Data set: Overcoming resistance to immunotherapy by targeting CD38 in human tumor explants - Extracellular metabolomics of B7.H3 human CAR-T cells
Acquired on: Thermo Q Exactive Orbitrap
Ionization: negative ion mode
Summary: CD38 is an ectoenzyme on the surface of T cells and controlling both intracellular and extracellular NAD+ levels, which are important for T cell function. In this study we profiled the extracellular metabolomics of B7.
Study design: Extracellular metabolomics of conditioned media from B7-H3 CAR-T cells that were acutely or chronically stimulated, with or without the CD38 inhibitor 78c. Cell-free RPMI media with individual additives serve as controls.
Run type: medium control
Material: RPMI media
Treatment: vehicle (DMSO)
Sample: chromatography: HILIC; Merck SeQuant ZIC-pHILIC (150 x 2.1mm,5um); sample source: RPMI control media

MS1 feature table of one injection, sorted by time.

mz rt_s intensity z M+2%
165.069 296 8.3e5 - -
164.081 296 6.5e5 - -
164.014 296 3.3e5 - -
705.213 297 1.2e6 1 -
273.072 297 8.1e5 - -
323.106 297 7.7e5 1 -
197.009 297 7.0e5 - -
228.051 297 4.7e5 - -
254.078 297 2.7e5 - -
78.137 297 2.6e5 - -
410.087 298 5.2e5 - -
745.223 298 4.6e5 - -
323.139 298 3.9e5 - -
645.254 298 2.8e5 - -
518.126 299 2.2e6 - -
258.061 299 1.5e6 1 -
266.118 299 8.7e5 - -
192.066 299 6.9e5 - -
274.127 299 6.8e5 - -
173.009 299 6.4e5 - -
192.048 299 5.7e5 - -
190.087 299 3.0e5 - -
245.077 300 1.5e6 1 -
168.013 300 9.1e5 - -
144.030 300 5.7e5 - -
172.098 300 3.7e5 - -
317.051 300 3.1e5 - -
214.108 300 2.8e5 - -
244.118 301 3.3e5 - -
228.117 301 2.6e5 - -
519.130 303 5.1e5 - -
182.053 303 4.5e5 - -
208.061 303 3.5e5 - -
644.250 304 7.5e5 - -
185.093 305 6.0e5 - -
203.111 305 3.7e5 - -
148.051 305 2.8e5 - -
188.986 306 9.7e5 - -
176.071 306 8.5e5 - -
162.056 306 5.3e5 - -
435.063 306 3.9e5 1 47
187.108 306 3.8e5 - -
135.066 308 2.6e5 - -
82.954 309 2.9e5 - -
135.045 309 2.7e5 - -
182.045 312 5.7e5 - -
161.045 312 3.0e5 - -
289.104 312 2.9e5 - -
100.040 314 6.0e5 - -
117.036 315 1.0e6 - -
226.083 315 6.0e5 - -
367.081 315 5.4e5 - -
293.051 315 5.3e5 - -
241.035 315 4.1e5 - -
116.040 315 2.6e5 - -
552.164 316 8.7e5 1 -
136.028 316 2.6e5 - -
103.040 318 2.1e6 - -
360.065 318 4.8e5 - -
88.040 318 2.8e5 - -
157.013 319 2.1e6 - -
153.067 319 8.5e5 - -
196.028 319 7.4e5 - -
199.024 319 7.3e5 - -
217.035 319 3.3e5 - -
263.051 319 3.1e5 - -
137.104 320 1.9e6 - -
98.024 320 9.2e5 - -
140.035 320 3.2e5 - -
84.045 320 3.1e5 - -
232.119 320 3.0e5 - -
105.019 320 2.8e5 - -
142.051 321 1.5e6 - -
265.057 322 2.6e5 - -
189.057 323 9.7e5 - -
198.113 324 5.5e5 - -
288.107 324 3.8e5 - -
124.040 324 3.1e5 - -
146.046 326 2.1e6 - -
216.087 326 1.5e6 1 -
111.008 326 9.2e5 - -
130.078 326 7.2e5 - -
448.162 326 7.1e5 - -
247.045 326 6.3e5 - -
225.051 326 4.9e5 - -
99.008 326 4.9e5 - -
142.087 326 3.8e5 - -
215.082 326 2.8e5 - -
188.056 326 2.8e5 - -
359.062 327 2.4e6 - -
413.083 327 1.4e6 - -
110.024 327 1.3e6 - -
250.007 327 1.0e6 - -
130.103 327 8.3e5 - -
137.024 327 4.7e5 - -
390.157 327 3.5e5 - -
185.003 327 2.9e5 - -
302.068 328 1.5e6 1 -
130.126 328 1.2e6 - -
165.040 328 8.3e5 - -
183.006 328 6.1e5 - -
173.026 328 5.3e5 - -
190.051 328 4.5e5 - -
152.035 328 3.8e5 - -
172.081 328 3.4e5 - -
347.042 328 3.4e5 - -
321.063 328 2.7e5 - -
254.061 328 2.5e5 - -
130.094 329 2.2e6 - -
130.079 329 1.1e6 - -
130.096 329 7.9e5 - -
130.049 329 7.5e5 - -
160.061 329 5.5e5 - -
301.072 329 4.4e5 - -
207.077 329 2.8e5 - -
330.063 329 2.7e5 - -
237.061 329 2.6e5 - -
323.156 329 2.6e5 - -
328.980 330 1.7e6 - -
278.124 330 1.4e6 - -
103.015 330 1.2e6 - -
327.984 330 4.0e5 - -
188.092 330 3.8e5 - -
260.049 330 3.5e5 - -
197.056 330 2.6e5 - -
224.093 331 1.6e6 - -
283.163 331 1.1e6 1 -
158.082 331 9.3e5 - -
463.035 331 4.5e5 - -
218.066 331 4.2e5 - -
240.028 331 3.9e5 - -
317.101 331 3.5e5 - -
277.140 331 3.1e5 - -
414.086 331 2.9e5 - -
131.084 332 2.4e6 - -
263.022 332 2.0e6 1 -
170.079 332 1.4e6 - -
257.030 332 8.9e5 - -
136.101 332 6.7e5 - -
180.103 332 5.3e5 - -
289.056 332 3.7e5 - -
276.044 332 3.5e5 - -
250.019 332 2.8e5 - -
289.155 332 2.7e5 - -
130.095 334 1.2e6 - -
130.104 334 9.0e5 - -
130.072 334 8.8e5 - -
169.098 334 5.1e5 - -
242.139 335 1.2e6 1 -
329.051 335 2.7e5 - -
71.014 336 4.9e5 - -
150.023 336 4.2e5 - -
256.046 336 3.5e5 - -
130.047 337 1.2e6 - -
130.128 337 5.3e5 - -
237.124 339 2.4e6 - -
294.179 339 5.1e5 - -
333.091 339 4.1e5 - -
170.997 339 3.7e5 - -
463.072 339 3.2e5 - -
248.973 339 2.8e5 - -
166.054 340 2.1e6 - -
201.057 340 1.6e6 - -
100.985 340 1.6e6 - -
156.103 340 7.6e5 - -
258.920 340 4.9e5 - -
116.035 340 4.2e5 - -
200.061 340 4.1e5 - -
243.067 340 3.6e5 - -
170.118 340 2.8e5 - -
232.924 342 2.7e6 - -
154.947 342 1.2e6 - -
217.052 342 8.4e5 - -
194.939 342 8.1e5 - -
187.033 342 8.0e5 - -
173.957 342 6.6e5 - -
298.989 342 6.4e5 - -
122.967 342 5.7e5 - -
228.931 342 5.0e5 - -
130.126 342 4.0e5 - -
228.098 342 3.2e5 - -
116.959 342 3.1e5 - -
166.957 342 3.1e5 - -
174.954 342 2.8e5 - -
310.096 343 6.9e5 - -
238.127 343 3.7e5 - -
188.939 343 2.8e5 - -
162.960 344 6.6e5 - -
233.083 345 3.6e5 - -
187.033 351 6.2e5 - -
132.056 351 2.8e5 - -
130.046 352 5.4e5 - -
130.103 352 4.9e5 - -
155.001 352 4.8e5 - -
91.028 354 1.0e6 - -
198.040 354 7.1e5 - -
307.056 354 4.3e5 - -
131.093 355 7.6e5 - -
256.028 355 4.1e5 - -
194.905 357 9.2e5 - -
242.100 357 8.8e5 - -
372.970 357 4.4e5 - -
288.985 358 1.7e6 - -
128.072 358 6.8e5 - -
123.902 358 4.9e5 - -
348.952 358 4.9e5 - -
300.039 358 2.7e5 - -
131.084 359 1.6e6 1 -
178.072 359 1.0e6 - -
71.014 359 9.2e5 - -
294.993 359 9.0e5 - -
80.012 359 4.6e5 - -
267.073 359 4.6e5 - -
206.067 359 4.2e5 - -
366.963 359 4.1e5 - -
154.051 359 3.5e5 - -
351.019 359 2.9e5 - -
229.082 360 2.0e6 1 -
116.071 360 1.7e6 - -
244.063 360 1.5e6 1 -
172.025 360 1.4e6 - -
199.072 360 5.3e5 - -
243.061 360 5.1e5 - -
287.989 360 4.8e5 - -
136.101 360 4.8e5 - -
261.078 360 4.5e5 - -
237.004 360 3.8e5 - -
176.028 360 3.5e5 - -
281.150 360 3.5e5 - -
155.046 360 2.7e5 - -
272.972 360 2.7e5 - -
130.048 361 9.4e5 - -
269.978 361 8.7e5 - -
327.100 361 6.0e5 - -
271.974 361 4.4e5 - -
344.976 361 4.0e5 - -
215.067 361 3.7e5 - -
115.020 362 2.3e6 - -
187.048 362 2.2e6 - -
262.097 362 1.2e6 1 61
226.996 362 1.2e6 - -
246.066 362 9.8e5 - -
359.079 362 7.5e5 - -
187.033 362 7.5e5 - -
403.068 362 6.5e5 - -
212.090 362 4.8e5 - -
228.993 362 4.4e5 - -
176.092 362 4.1e5 - -
293.997 362 2.6e5 - -
130.047 363 9.7e5 - -
261.061 363 7.8e5 - -
130.104 363 6.2e5 - -
219.077 363 5.6e5 - -
269.050 363 3.5e5 - -
231.050 363 3.3e5 - -
365.089 363 3.1e5 - -
102.056 363 2.9e5 - -
301.020 365 6.0e5 - -
130.128 365 5.3e5 - -
347.027 365 3.5e5 - -
367.068 365 3.4e5 - -
201.040 365 3.2e5 - -
266.998 365 2.8e5 - -
352.088 365 2.6e5 - -
337.041 367 1.1e6 1 -
141.019 367 3.0e5 - -
103.999 367 2.8e5 - -
364.052 368 1.3e6 - -
89.022 368 9.5e5 - -
161.009 368 4.9e5 - -
187.032 370 1.1e6 - -
128.030 370 5.2e5 - -
177.040 370 3.9e5 - -
375.073 370 2.8e5 - -
203.037 370 2.7e5 - -
112.988 370 2.6e5 - -
89.002 371 3.0e5 - -
99.009 373 7.4e5 - -
187.048 375 1.9e6 - -
128.030 375 7.7e5 - -
385.025 375 6.4e5 - -
340.070 375 3.1e5 - -
429.153 376 4.0e5 - -
112.988 376 3.4e5 - -
306.082 376 3.2e5 - -
288.040 377 2.2e6 - -
225.064 377 1.9e6 1 -
298.989 377 1.7e6 - -
154.947 377 1.3e6 - -
246.066 377 1.1e6 - -
275.057 377 1.1e6 1 -
261.042 377 1.1e6 - -
116.050 377 1.1e6 - -
114.024 377 1.0e6 - -
201.037 377 1.0e6 - -
302.000 377 1.0e6 - -
307.047 377 6.9e5 - -
285.085 377 4.7e5 - -
211.008 377 4.5e5 - -
142.066 377 4.3e5 - -
133.031 377 3.8e5 - -
163.025 377 3.7e5 - -
204.079 377 3.6e5 - -
288.052 377 3.4e5 - -
307.066 377 3.1e5 - -
172.018 377 2.9e5 - -
153.054 377 2.7e5 - -
127.996 377 2.7e5 - -
354.107 378 1.2e6 1 -
192.998 378 1.2e6 - -
201.088 378 1.1e6 - -
191.019 380 1.6e6 1 -
319.077 380 6.8e5 - -
243.031 380 5.2e5 - -
89.047 380 3.2e5 - -
367.014 380 3.1e5 - -
383.046 380 2.6e5 - -
299.068 381 4.7e5 1 -
128.074 381 2.7e5 - -
128.030 382 1.1e6 - -
233.030 382 7.7e5 - -
89.027 383 9.9e5 - -
129.032 383 5.4e5 - -
100.040 383 5.4e5 - -
190.035 383 3.8e5 - -
171.027 383 3.8e5 - -
322.040 384 4.0e5 - -
257.077 385 4.8e5 - -
260.057 385 3.9e5 - -
192.001 385 3.6e5 - -
112.988 385 3.0e5 - -
128.040 386 1.2e6 - -
89.047 386 2.6e5 - -
150.017 388 2.2e6 - -
128.031 388 9.2e5 - -
128.051 388 2.6e5 - -
349.125 388 2.6e5 - -
225.024 390 1.1e6 - -
128.039 390 8.9e5 - -
323.041 390 4.9e5 - -
251.094 390 4.2e5 - -
283.068 390 3.2e5 - -
293.068 390 3.0e5 - -
303.001 390 3.0e5 - -
301.041 390 2.8e5 - -
121.050 391 2.6e6 1 -
181.071 391 2.5e6 1 -
155.001 391 1.4e6 - -
147.047 391 6.1e5 - -
112.051 391 4.0e5 - -
224.027 391 3.3e5 - -
165.991 391 2.6e5 - -
236.004 393 7.3e5 - -
127.997 393 2.6e5 - -
430.084 394 3.0e5 - -
181.009 394 2.7e5 - -
232.020 396 3.6e5 - -
221.012 398 2.1e6 - -
232.924 398 1.1e6 - -
99.006 400 5.4e5 - -
202.119 400 4.0e5 - -
174.002 400 3.5e5 - -
270.101 401 4.0e5 - -
123.902 401 3.2e5 - -
111.008 410 1.5e6 - -
306.057 411 2.9e5 - -
153.030 411 2.6e5 - -
141.017 415 1.5e6 1 -
209.949 415 1.0e6 1 15
146.082 415 7.3e5 1 -
240.901 417 5.7e5 - -
243.899 417 2.8e5 - -
257.986 418 2.0e6 1 -
339.927 418 3.8e5 - -
357.937 418 3.2e5 1 -
297.990 421 3.8e5 - -
201.025 422 9.0e5 - -
228.986 422 2.6e5 - -
364.037 424 6.5e5 - -
341.120 424 3.3e5 - -
515.061 424 3.2e5 - -
449.014 424 2.7e5 - -
302.000 425 1.0e6 - -
307.067 425 4.1e5 - -
407.167 425 3.4e5 - -
302.051 426 2.4e6 1 -
142.998 426 2.3e6 - -
430.084 426 2.2e6 - -
171.077 426 1.5e6 - -
210.038 426 1.1e6 - -
188.092 426 1.0e6 - -
324.033 426 9.7e5 - -
429.149 426 6.4e5 - -
408.089 426 6.0e5 - -
196.061 426 5.8e5 - -
230.103 426 5.2e5 - -
89.022 426 4.8e5 - -
170.009 426 3.5e5 - -
88.988 426 3.5e5 - -
365.135 426 3.4e5 - -
